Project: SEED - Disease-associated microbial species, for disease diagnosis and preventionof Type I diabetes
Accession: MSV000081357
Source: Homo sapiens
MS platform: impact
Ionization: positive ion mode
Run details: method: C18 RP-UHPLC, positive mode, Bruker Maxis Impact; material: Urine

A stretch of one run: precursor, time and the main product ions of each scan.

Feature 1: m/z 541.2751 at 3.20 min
ProductMz: 481.274 539.281 541.276
rel_int: 7.6 100.0 76.3

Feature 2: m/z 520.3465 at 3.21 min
ProductMz: 87.046 89.062 90.065 131.074 133.089 134.092 175.101 177.117 178.120 221.144 265.169 459.291 503.321 504.322
rel_int: 5.6 78.3 4.0 3.8 100.0 7.9 2.7 37.3 3.7 6.8 2.5 2.1 16.1 3.6

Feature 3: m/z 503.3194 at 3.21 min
ProductMz: 89.062 90.066 99.046 133.089 134.092 137.062 165.059 167.075 177.060 177.116 181.058 231.099 233.086 247.096 249.119 251.130 257.111 259.100 261.116 262.081 265.113 265.148 267.162 275.091 275.137 276.093 277.107 279.132 283.092 291.132 293.145 307.157 367.151 500.224 501.222 501.280
rel_int: 100.0 8.6 5.7 89.9 6.0 14.6 6.0 5.3 5.9 19.2 5.9 8.2 5.4 9.1 19.0 19.9 8.6 5.5 22.3 7.8 8.9 22.1 8.0 15.4 5.6 7.4 5.2 8.5 5.3 9.1 18.6 5.6 5.4 7.8 8.0 9.0

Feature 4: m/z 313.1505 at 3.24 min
ProductMz: 98.978 105.036 137.061 139.056 145.020 148.061 149.064 151.043 159.086 160.062 161.069 163.032 166.063 167.075 174.077 181.052 183.082 188.075 189.049 189.095 203.083 207.060 216.090 225.074 225.095 233.078 238.105 247.107 249.120 251.087 269.124 277.104 291.136 311.158 311.192 313.151
rel_int: 14.0 18.8 16.0 34.5 16.9 11.3 57.1 30.7 15.5 21.9 69.3 36.0 12.9 22.9 12.9 24.6 17.3 12.7 20.5 13.6 11.0 43.7 10.7 10.3 15.9 28.7 12.1 18.5 12.8 46.6 23.9 31.5 51.9 18.9 32.7 100.0

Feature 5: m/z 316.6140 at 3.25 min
ProductMz: 98.978 105.037 107.052 108.048 110.979 116.990 123.047 124.052 128.990 130.070 132.085 136.043 137.063 142.070 144.085 147.000 149.064 150.067 151.045 154.055 159.095 161.065 165.059 167.076 170.066 181.053 187.080 189.097 204.083 211.091 214.021 219.108 232.032 249.118 252.204 270.214
rel_int: 18.4 10.4 7.0 9.7 12.5 7.5 99.0 6.4 7.4 6.9 20.1 100.0 10.2 5.2 14.5 6.6 25.0 4.9 6.9 11.9 55.1 6.0 6.1 20.3 8.3 9.4 13.2 6.1 5.8 7.6 6.2 7.9 6.8 22.7 4.9 6.8

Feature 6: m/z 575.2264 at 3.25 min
ProductMz: 123.047 167.076 181.055 249.119 250.123 251.125 293.148 307.159 313.151 323.153 335.164 337.114 365.151 477.157 495.167 496.172 560.197 571.337 572.339 573.343 575.226
rel_int: 1.3 2.0 3.4 14.5 3.6 2.7 1.7 2.2 3.1 1.7 1.6 2.0 1.2 1.5 4.5 1.5 1.3 8.5 56.7 8.9 100.0

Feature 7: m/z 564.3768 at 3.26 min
ProductMz: 87.047 89.062 90.066 131.074 133.090 134.093 175.102 177.118 178.122 221.145 265.173 293.153 309.201 503.323 547.350 548.354 564.377
rel_int: 4.2 54.1 2.6 4.6 100.0 7.4 4.1 41.8 4.2 8.3 3.6 2.8 2.5 2.2 21.6 6.4 4.9

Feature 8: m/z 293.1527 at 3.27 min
ProductMz: 100.994 119.006 126.048 137.016 139.056 145.022 148.061 149.064 152.064 161.070 163.033 174.078 181.044 183.084 189.049 196.092 205.045 205.097 207.060 208.066 218.107 225.071 227.111 231.063 233.077 234.080 240.120 249.126 251.088 252.091 259.094 271.139 272.143 277.105 278.109 293.153
rel_int: 7.0 8.2 4.2 5.3 12.9 16.8 4.9 2.7 4.4 35.0 36.7 13.7 24.2 18.6 25.9 17.9 2.4 11.8 61.4 3.7 12.5 11.8 11.1 2.3 42.8 3.2 5.0 20.0 60.8 5.9 4.9 43.4 2.6 46.3 3.9 100.0

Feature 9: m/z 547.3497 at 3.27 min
ProductMz: 87.047 89.062 90.066 131.074 133.090 134.093 175.100 177.118 178.121 221.145 285.139 293.151 307.162 319.115 545.217 547.350
rel_int: 7.6 81.4 3.7 3.6 100.0 7.5 3.4 30.8 3.6 5.1 5.9 3.3 2.8 2.8 6.1 2.0

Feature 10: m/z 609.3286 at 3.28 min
ProductMz: 89.063 133.090 167.075 177.117 181.056 245.088 249.120 263.089 267.168 285.138 291.131 293.151 295.163 297.177 307.125 307.161 308.163 309.180 319.118 323.157 325.172 325.210 337.113 349.171 351.190 353.207 363.135 365.160 367.183 367.220 443.188 606.241 606.294 607.247 607.311 609.329
rel_int: 3.2 6.1 1.4 2.3 3.5 1.1 3.0 1.1 3.6 1.4 1.3 6.6 1.4 1.3 1.2 5.7 1.7 1.7 2.2 5.5 1.5 1.1 1.3 1.6 4.4 2.0 3.7 1.9 2.3 2.0 1.5 4.6 1.3 3.1 1.4 100.0

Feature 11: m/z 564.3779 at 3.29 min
ProductMz: 87.047 89.063 90.066 131.074 133.090 134.094 175.102 177.118 178.122 221.146 265.174 267.165 309.201 319.118 503.321 547.351 548.354 564.377
rel_int: 4.7 60.6 3.1 4.4 100.0 7.5 3.1 40.0 3.7 7.3 3.4 2.3 2.1 3.4 2.1 17.0 5.2 4.1

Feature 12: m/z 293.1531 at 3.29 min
ProductMz: 100.994 119.005 121.068 133.069 134.072 137.017 139.056 145.022 147.085 148.063 148.084 161.071 161.100 163.033 174.079 181.044 183.084 189.050 196.093 205.097 207.061 208.063 218.106 225.072 227.111 233.077 240.121 249.126 251.089 252.094 259.095 271.139 274.190 277.105 291.132 293.153
rel_int: 7.2 8.0 6.6 68.9 7.7 7.0 11.7 29.7 23.0 8.4 7.6 42.5 5.6 41.6 17.2 33.1 21.1 33.2 20.3 12.4 76.3 5.3 11.4 15.6 15.4 46.7 7.2 22.2 70.0 6.3 5.9 50.0 5.4 62.4 7.3 100.0
